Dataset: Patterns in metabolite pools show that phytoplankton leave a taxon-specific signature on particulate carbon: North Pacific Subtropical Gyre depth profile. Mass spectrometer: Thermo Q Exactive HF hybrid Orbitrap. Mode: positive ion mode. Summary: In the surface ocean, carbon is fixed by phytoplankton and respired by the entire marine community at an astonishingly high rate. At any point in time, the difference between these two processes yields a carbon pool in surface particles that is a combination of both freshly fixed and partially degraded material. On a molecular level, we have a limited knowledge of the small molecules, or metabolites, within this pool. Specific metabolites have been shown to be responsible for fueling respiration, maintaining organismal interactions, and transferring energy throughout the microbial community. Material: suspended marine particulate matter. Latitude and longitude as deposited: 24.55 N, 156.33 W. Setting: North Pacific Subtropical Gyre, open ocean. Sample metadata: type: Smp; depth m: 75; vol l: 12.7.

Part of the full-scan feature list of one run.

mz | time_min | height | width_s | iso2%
144.113 | 0.38 | 4.0e5 | 15 | -
116.082 | 0.38 | 3.2e5 | 29 | -
133.061 | 0.38 | 3.2e5 | 30 | -
167.129 | 0.38 | 3.1e5 | 30 | -
158.093 | 0.38 | 3.0e5 | 29 | -
106.050 | 0.38 | 2.5e5 | 30 | -
135.077 | 0.38 | 2.4e5 | 29 | -
131.045 | 0.38 | 1.5e5 | 29 | -
130.134 | 0.38 | 1.5e5 | 29 | -
174.124 | 0.38 | 1.2e5 | 29 | -
189.135 | 0.38 | 6.6e4 | 27 | -
120.056 | 0.38 | 4.8e4 | 4 | -
150.040 | 0.38 | 4.8e4 | 12 | -
200.996 | 0.38 | 4.6e4 | 9 | -
139.982 | 0.40 | 8.1e4 | 29 | -
143.045 | 0.40 | 7.4e4 | 31 | -
114.067 | 0.40 | 7.4e5 | 30 | -
92.035 | 0.40 | 1.1e5 | 29 | -
214.901 | 0.40 | 6.6e4 | 17 | -
195.088 | 0.41 | 2.0e5 | 25 | -
224.012 | 0.41 | 9.6e4 | 25 | -
173.081 | 0.41 | 4.8e4 | 3 | -
172.108 | 0.42 | 3.2e5 | 29 | -
188.103 | 0.42 | 1.4e5 | 29 | -
132.113 | 0.42 | 6.7e4 | 29 | -
185.104 | 0.42 | 6.1e4 | 29 | -
120.066 | 0.43 | 9.3e4 | 29 | -
127.039 | 0.44 | 6.0e5 | 1 | -
130.061 | 0.44 | 1.8e5 | 29 | -
115.039 | 0.44 | 9.8e4 | 3 | -
171.102 | 0.44 | 9.5e4 | 10 | -
199.133 | 0.44 | 6.4e4 | 23 | -
98.014 | 0.44 | 5.4e4 | 8 | -
269.211 | 0.44 | 5.4e4 | 2 | -
173.081 | 0.45 | 5.1e4 | 2 | -
91.051 | 0.45 | 1.7e5 | 29 | -
232.120 | 0.45 | 6.1e4 | 5 | -
274.122 | 0.45 | 5.4e4 | 8 | -
200.147 | 0.45 | 5.2e4 | 14 | -
169.097 | 0.45 | 5.2e4 | 13 | -
185.024 | 0.46 | 6.6e4 | 26 | -
122.045 | 0.46 | 5.2e4 | 17 | -
214.115 | 0.46 | 8.9e4 | 12 | -
132.085 | 0.47 | 2.0e5 | 29 | -
186.088 | 0.47 | 1.6e5 | 29 | -
143.101 | 0.47 | 6.8e4 | 29 | -
149.056 | 0.47 | 6.0e4 | 28 | -
148.061 | 0.48 | 8.3e4 | 30 | -
99.075 | 0.48 | 6.7e4 | 29 | -
202.083 | 0.49 | 5.0e4 | 21 | -
118.123 | 0.49 | 4.9e4 | 12 | -
149.133 | 0.49 | 4.5e4 | 6 | -
163.071 | 0.49 | 1.9e5 | 29 | -
134.045 | 0.50 | 2.4e5 | 29 | -
158.003 | 0.50 | 2.0e5 | 2 | -
120.024 | 0.50 | 1.3e5 | 2 | -
161.056 | 0.50 | 8.5e4 | 29 | -
118.098 | 0.50 | 7.0e4 | 29 | -
200.103 | 0.50 | 4.8e4 | 6 | -
143.040 | 0.50 | 3.4e5 | 2 | -
148.019 | 0.50 | 1.1e5 | 2 | -
167.999 | 0.50 | 1.1e5 | 28 | -
130.008 | 0.50 | 8.5e4 | 2 | -
105.066 | 0.50 | 6.8e4 | 28 | -
171.035 | 0.50 | 5.9e4 | 1 | -
176.014 | 0.50 | 5.5e4 | 1 | -
195.123 | 0.51 | 1.9e5 | 20 | -
141.047 | 0.51 | 2.1e5 | 2 | -
173.081 | 0.51 | 6.1e4 | 6 | -
271.227 | 0.51 | 6.0e4 | 14 | -
92.071 | 0.51 | 5.8e4 | 28 | -
138.055 | 0.51 | 5.3e4 | 5 | -
146.081 | 0.51 | 4.5e4 | 5 | -
208.575 | 0.53 | 6.3e4 | 6 | -
145.035 | 0.53 | 1.1e5 | 29 | -
104.035 | 0.54 | 1.6e5 | 30 | -
175.071 | 0.54 | 1.0e5 | 29 | -
104.090 | 0.54 | 5.7e4 | 28 | -
111.040 | 0.55 | 4.2e5 | 27 | -
176.554 | 0.55 | 1.2e5 | 29 | -
155.991 | 0.55 | 8.8e4 | 29 | -
102.971 | 0.55 | 4.8e4 | 8 | -
110.522 | 0.55 | 2.6e5 | 9 | -
180.045 | 0.55 | 7.3e4 | 24 | -
140.021 | 0.55 | 5.1e4 | 13 | -
171.102 | 0.56 | 7.0e4 | 2 | -
194.041 | 0.57 | 6.6e5 | 2 | -
182.033 | 0.57 | 4.2e5 | 2 | -
180.062 | 0.58 | 6.2e5 | 2 | -
150.028 | 0.58 | 5.4e5 | 1 | -
166.046 | 0.58 | 3.3e5 | 1 | -
280.976 | 0.58 | 6.6e5 | 2 | -
292.484 | 0.58 | 6.5e5 | 2 | -
280.478 | 0.58 | 6.5e5 | 2 | -
280.993 | 0.58 | 6.1e5 | 1 | -
384.953 | 0.58 | 6.0e5 | 1 | -
213.001 | 0.58 | 5.6e5 | 2 | -
481.395 | 0.59 | 6.8e5 | 2 | -
293.962 | 0.59 | 6.5e5 | 3 | -
364.118 | 0.59 | 5.9e5 | 3 | -
223.006 | 0.59 | 5.8e5 | 3 | -
333.430 | 0.59 | 5.4e5 | 1 | -
335.951 | 0.59 | 5.2e5 | 1 | -
247.956 | 0.59 | 4.6e5 | 1 | -
222.009 | 0.59 | 4.3e5 | 2 | -
327.278 | 0.59 | 7.6e5 | 2 | -
316.943 | 0.59 | 7.5e5 | 2 | -
360.441 | 0.59 | 7.3e5 | 2 | -
300.309 | 0.59 | 6.7e5 | 2 | -
143.011 | 0.59 | 6.6e5 | 2 | -
279.960 | 0.59 | 6.4e5 | 2 | -
112.987 | 0.59 | 6.1e5 | 2 | -
471.867 | 0.59 | 6.0e5 | 2 | -
156.503 | 0.59 | 5.9e5 | 2 | -
480.897 | 0.59 | 5.0e5 | 1 | -
198.005 | 0.59 | 4.9e5 | 3 | -
433.933 | 0.60 | 7.6e5 | 2 | -
238.982 | 0.60 | 7.5e5 | 2 | -
155.514 | 0.60 | 7.4e5 | 2 | -
432.936 | 0.60 | 7.3e5 | 2 | -
319.464 | 0.60 | 7.3e5 | 2 | -
91.028 | 0.60 | 7.3e5 | 2 | -
211.479 | 0.60 | 7.2e5 | 2 | -
483.375 | 0.60 | 7.1e5 | 2 | -
95.543 | 0.60 | 6.6e5 | 2 | -
169.564 | 0.60 | 6.5e5 | 2 | -
452.874 | 0.60 | 6.3e5 | 2 | -
115.558 | 0.60 | 6.3e5 | 2 | -
179.054 | 0.60 | 6.2e5 | 2 | -
339.928 | 0.60 | 6.2e5 | 2 | -
166.550 | 0.60 | 5.8e5 | 2 | -
452.892 | 0.60 | 5.8e5 | 2 | -
284.004 | 0.60 | 5.7e5 | 2 | -
103.032 | 0.60 | 5.7e5 | 2 | -
300.473 | 0.60 | 5.5e5 | 2 | -
115.059 | 0.60 | 5.5e5 | 3 | -
104.908 | 0.60 | 5.5e5 | 3 | -
413.574 | 0.60 | 5.5e5 | 2 | -
528.354 | 0.60 | 5.4e5 | 3 | -
217.520 | 0.60 | 5.3e5 | 2 | -
424.897 | 0.60 | 5.2e5 | 2 | -
363.438 | 0.60 | 5.0e5 | 2 | -
281.939 | 0.60 | 4.7e5 | 2 | -
473.865 | 0.60 | 4.4e5 | 2 | -
382.934 | 0.60 | 7.7e5 | 2 | -
366.926 | 0.60 | 7.6e5 | 2 | -
177.517 | 0.60 | 7.6e5 | 3 | -
240.042 | 0.60 | 7.6e5 | 2 | -
222.761 | 0.60 | 7.6e5 | 3 | -
359.411 | 0.60 | 7.5e5 | 2 | -
225.459 | 0.60 | 7.4e5 | 2 | -
304.468 | 0.60 | 7.4e5 | 2 | -
453.381 | 0.60 | 7.2e5 | 1 | -
197.992 | 0.60 | 7.1e5 | 2 | -
242.977 | 0.60 | 7.1e5 | 2 | -
447.914 | 0.60 | 7.0e5 | 2 | -
231.975 | 0.60 | 7.0e5 | 2 | -
251.472 | 0.60 | 6.9e5 | 1 | -
371.427 | 0.60 | 6.8e5 | 2 | -
149.478 | 0.60 | 6.5e5 | 1 | -
323.964 | 0.60 | 6.1e5 | 1 | -
356.922 | 0.60 | 6.0e5 | 2 | -
360.410 | 0.60 | 6.0e5 | 2 | -
292.462 | 0.60 | 5.9e5 | 2 | -
321.936 | 0.60 | 5.8e5 | 1 | -
99.532 | 0.60 | 5.8e5 | 2 | -
306.939 | 0.60 | 5.8e5 | 2 | -
231.993 | 0.60 | 5.7e5 | 2 | -
472.866 | 0.60 | 5.5e5 | 2 | -
140.534 | 0.60 | 5.5e5 | 2 | -
102.971 | 0.60 | 5.3e5 | 3 | -
217.470 | 0.60 | 5.1e5 | 2 | -
213.982 | 0.60 | 5.0e5 | 2 | -
303.076 | 0.60 | 4.8e5 | 2 | -
265.967 | 0.60 | 4.6e5 | 2 | -
364.437 | 0.60 | 4.1e5 | 2 | -
184.512 | 0.61 | 7.0e5 | 2 | -
372.425 | 0.61 | 7.0e5 | 1 | -
256.007 | 0.61 | 6.9e5 | 2 | -
394.411 | 0.61 | 6.8e5 | 1 | -
222.969 | 0.61 | 6.6e5 | 2 | -
146.975 | 0.61 | 6.6e5 | 1 | -
160.516 | 0.61 | 6.3e5 | 3 | -
334.442 | 0.61 | 6.0e5 | 1 | -
383.933 | 0.61 | 5.9e5 | 2 | -
322.935 | 0.61 | 5.3e5 | 3 | -
375.945 | 0.61 | 5.0e5 | 2 | -
251.489 | 0.61 | 6.7e5 | 1 | -
253.979 | 0.61 | 6.7e5 | 1 | -
171.508 | 0.61 | 6.1e5 | 2 | -
368.940 | 0.62 | 5.8e5 | 4 | -
224.979 | 0.63 | 5.6e5 | 1 | -
367.906 | 0.63 | 4.6e5 | 1 | -
392.919 | 0.63 | 3.6e5 | 1 | -
413.267 | 0.63 | 1.6e5 | 1 | -
231.956 | 0.63 | 5.3e5 | 2 | -
350.744 | 0.72 | 7.2e5 | 1 | -
275.853 | 0.72 | 6.9e5 | 1 | -
352.741 | 0.72 | 6.5e5 | 1 | -
348.747 | 0.72 | 3.7e5 | 1 | -
